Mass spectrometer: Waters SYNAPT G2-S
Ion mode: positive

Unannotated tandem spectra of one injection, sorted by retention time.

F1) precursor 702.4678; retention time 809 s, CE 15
214.918|100,
326.973|49,
687.171|44,
509.797|27,
617.984|25,
188.902|24,
607.336|23,
157.016|23,
680.423|22,
512.788|22

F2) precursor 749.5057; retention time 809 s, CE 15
746.244|100,
373.395|60,
745.480|58,
737.928|54,
676.257|48,
725.623|42,
624.033|39,
740.737|39,
214.917|39,
207.097|37

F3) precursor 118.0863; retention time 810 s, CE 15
103.620|100,
85.292|97,
74.686|88

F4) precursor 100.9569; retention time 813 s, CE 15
77.722|100,
78.561|49

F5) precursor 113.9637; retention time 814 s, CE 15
81.953|100,
64.372|69,
68.705|63,
70.358|40

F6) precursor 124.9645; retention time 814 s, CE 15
93.280|100,
108.965|76,
84.960|71

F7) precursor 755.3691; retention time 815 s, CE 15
553.235|100,
86.098|96,
184.072|96,
110.071|81,
129.104|77,
695.852|77,
751.366|75,
553.296|69,
576.812|69,
748.987|69

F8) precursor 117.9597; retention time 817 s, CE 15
98.805|100,
62.284|16,
106.118|15,
75.936|14,
66.384|13,
73.279|10

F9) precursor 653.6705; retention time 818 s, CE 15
535.841|100,
652.022|84,
585.706|79,
328.760|78,
632.009|78,
394.742|72,
532.779|66,
614.829|60,
454.775|55,
546.497|53

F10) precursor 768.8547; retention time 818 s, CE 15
363.248|100,
553.122|23,
557.057|22,
676.596|21,
262.125|19,
535.469|18,
442.100|17,
693.453|17,
759.833|16,
560.710|16

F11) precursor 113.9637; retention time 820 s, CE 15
62.056|100,
71.102|68,
70.085|60,
78.074|45,
111.124|43,
75.056|40,
51.994|25,
101.926|21,
68.041|18,
82.881|15

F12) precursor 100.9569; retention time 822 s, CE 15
97.521|100

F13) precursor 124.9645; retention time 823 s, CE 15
72.956|100,
100.956|100,
84.961|84

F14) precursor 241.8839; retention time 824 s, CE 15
172.862|100,
163.876|50,
135.907|49,
72.939|38,
230.742|33,
79.080|31,
108.994|31,
109.981|31,
204.080|31,
200.193|31

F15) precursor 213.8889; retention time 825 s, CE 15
84.869|100,
137.042|81,
91.124|40,
133.931|35,
132.927|31,
92.901|31,
131.929|28,
130.959|27,
96.929|25,
155.861|24

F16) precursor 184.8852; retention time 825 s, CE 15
71.046|100,
141.985|29,
88.020|29,
167.918|25,
58.940|16,
149.021|16,
118.049|12,
146.898|11,
162.037|11,
145.900|9

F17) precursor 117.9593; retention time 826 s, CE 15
52.192|100

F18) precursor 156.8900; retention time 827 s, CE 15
115.966|100,
97.952|66,
115.961|33,
89.941|23,
98.962|22,
57.935|19

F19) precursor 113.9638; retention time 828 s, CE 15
78.970|100,
65.888|96,
109.903|94,
102.126|91,
91.101|88,
80.868|79,
96.986|79,
107.074|73,
78.066|53,
76.982|52

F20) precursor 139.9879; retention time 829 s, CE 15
100.957|100,
99.959|41,
98.964|39,
102.016|37,
98.960|24

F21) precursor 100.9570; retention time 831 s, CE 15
86.373|100,
63.682|57

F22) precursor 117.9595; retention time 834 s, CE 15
63.812|100

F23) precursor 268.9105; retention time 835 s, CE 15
148.902|100,
155.858|64,
149.907|50,
217.062|48,
181.918|46,
206.840|46,
157.891|43,
120.955|41,
168.923|39,
172.858|39

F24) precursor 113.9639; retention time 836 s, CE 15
77.010|100,
50.019|55,
99.854|43,
88.098|36,
76.956|35,
102.113|35,
56.032|33,
87.039|33

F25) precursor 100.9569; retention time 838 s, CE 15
70.704|100

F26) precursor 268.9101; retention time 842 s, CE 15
210.878|100,
159.044|82,
150.915|74,
185.864|63,
130.906|60,
186.128|58,
155.862|56,
156.891|52,
228.889|52,
119.878|50

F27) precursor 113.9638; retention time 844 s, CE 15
61.012|100,
62.021|87,
68.998|78,
63.931|69,
67.979|66,
86.917|66,
58.907|60,
107.894|58,
78.093|56,
106.875|46

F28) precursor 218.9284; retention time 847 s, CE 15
217.088|100,
202.081|96,
136.923|85,
179.965|85,
100.995|83,
138.961|81,
132.905|79,
120.953|66,
150.038|64,
112.917|62

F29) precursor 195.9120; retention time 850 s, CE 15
113.963|100,
187.929|92,
120.956|86,
113.941|79,
123.958|75,
139.157|67,
138.964|60,
71.928|58,
117.936|58,
120.950|55

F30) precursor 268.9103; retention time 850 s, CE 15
192.872|100,
202.867|73,
160.878|71,
150.916|70,
210.883|68,
149.906|63,
250.866|56,
128.870|45,
139.891|45,
214.008|44

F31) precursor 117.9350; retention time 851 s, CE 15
116.873|100

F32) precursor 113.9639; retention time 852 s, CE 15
73.944|100,
69.101|92,
99.133|83,
54.935|50,
84.891|50,
79.996|47

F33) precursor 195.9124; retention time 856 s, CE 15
138.964|100,
136.932|54,
120.954|50,
138.948|45,
122.969|38,
140.968|35,
71.928|34,
135.047|31,
138.110|31,
72.937|26

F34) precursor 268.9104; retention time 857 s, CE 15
210.883|100,
245.898|65,
140.909|61,
231.909|53,
149.910|41,
198.951|38,
128.871|36,
203.850|36,
234.840|35,
132.907|34

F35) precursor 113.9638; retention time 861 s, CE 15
111.118|100,
97.002|97,
112.041|72,
70.952|71,
98.133|66,
102.069|61,
63.091|59,
105.876|50,
96.917|47

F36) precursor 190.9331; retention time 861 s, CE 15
132.904|100,
180.113|75,
122.915|66,
167.940|61,
152.903|59,
130.909|51,
162.878|39,
106.953|32,
114.948|29,
131.895|24

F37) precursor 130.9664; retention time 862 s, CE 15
116.067|100

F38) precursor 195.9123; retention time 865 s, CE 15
193.902|100,
138.951|88,
83.027|83,
96.963|73,
70.941|71,
140.957|71,
113.964|63,
116.928|63,
72.938|56,
117.934|51

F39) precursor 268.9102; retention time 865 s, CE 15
192.880|100,
226.932|84,
228.894|73,
198.891|71,
244.938|66,
151.916|65,
173.927|61,
155.861|60,
180.918|60,
139.890|56

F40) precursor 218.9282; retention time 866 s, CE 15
136.926|100,
216.836|87,
144.905|79,
122.026|67,
109.039|54,
165.072|54,
114.936|53,
118.921|53,
151.036|51,
150.912|49

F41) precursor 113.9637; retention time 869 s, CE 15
97.955|100,
80.889|94,
111.911|83,
108.962|65,
110.860|62,
94.033|58,
67.079|31

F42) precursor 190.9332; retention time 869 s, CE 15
132.903|100,
140.939|44,
124.960|38,
134.892|31,
175.922|23,
111.968|22,
109.968|20,
104.959|19

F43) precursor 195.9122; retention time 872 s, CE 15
101.851|100,
146.890|87,
161.185|82,
176.844|67,
82.939|64,
120.953|56,
72.936|55,
138.967|55,
113.961|53,
173.207|51

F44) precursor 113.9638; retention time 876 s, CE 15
50.932|100,
102.091|89,
72.937|55,
50.062|47,
99.908|42,
83.054|39,
89.929|39,
113.964|39

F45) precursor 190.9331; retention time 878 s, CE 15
132.905|100,
76.979|68,
135.047|59,
144.852|59,
134.900|40,
152.908|37,
107.049|33,
131.911|26,
130.944|24,
150.912|23

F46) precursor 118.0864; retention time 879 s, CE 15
118.086|100

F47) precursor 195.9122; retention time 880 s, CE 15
128.017|100,
165.889|84,
133.032|82,
184.194|82,
187.929|67,
55.934|49,
158.961|45,
80.901|43,
138.967|43,
120.951|41

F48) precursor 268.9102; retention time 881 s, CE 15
210.882|100,
62.007|97,
148.918|74,
149.905|67,
182.934|58,
198.931|55,
258.205|52,
155.857|47,
172.858|41,
192.873|39

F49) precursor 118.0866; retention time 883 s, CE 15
118.088|100

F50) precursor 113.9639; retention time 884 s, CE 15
110.076|100,
84.049|84,
57.968|67,
73.915|46

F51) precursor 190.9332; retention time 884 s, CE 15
132.904|100,
135.045|73,
150.915|56,
142.972|34,
152.902|32,
109.100|31,
168.920|30,
162.917|30,
180.143|24,
170.130|22

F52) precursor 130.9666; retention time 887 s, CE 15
117.962|100

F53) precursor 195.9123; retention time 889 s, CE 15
186.177|100,
104.901|92,
147.122|87,
85.052|85,
159.187|74,
124.904|72,
108.054|70,
132.903|62,
183.953|57,
138.956|55

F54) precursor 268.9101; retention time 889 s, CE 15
210.878|100,
210.884|84,
228.893|60,
185.868|49,
121.972|46,
184.945|46,
233.813|46,
243.059|46,
194.907|41,
155.084|39

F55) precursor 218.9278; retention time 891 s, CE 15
133.911|100,
120.953|86,
65.037|69,
139.975|67,
157.050|66,
136.921|60,
161.129|53,
217.092|53,
150.916|52,
161.918|52

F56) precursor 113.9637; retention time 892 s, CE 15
96.867|100,
105.892|94,
85.867|80,
76.939|64,
97.064|54,
59.965|43

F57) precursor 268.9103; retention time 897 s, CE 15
197.848|100,
132.131|99,
120.138|72,
157.093|52,
75.998|48,
206.880|48,
149.909|42,
226.804|41,
203.766|41,
211.875|40

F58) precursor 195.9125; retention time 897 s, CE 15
136.933|100,
110.071|100,
120.956|79,
118.919|78

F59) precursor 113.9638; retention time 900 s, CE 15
93.920|100,
51.933|76,
93.122|59,
71.017|46,
60.933|43,
82.033|43,
55.041|33,
58.899|31
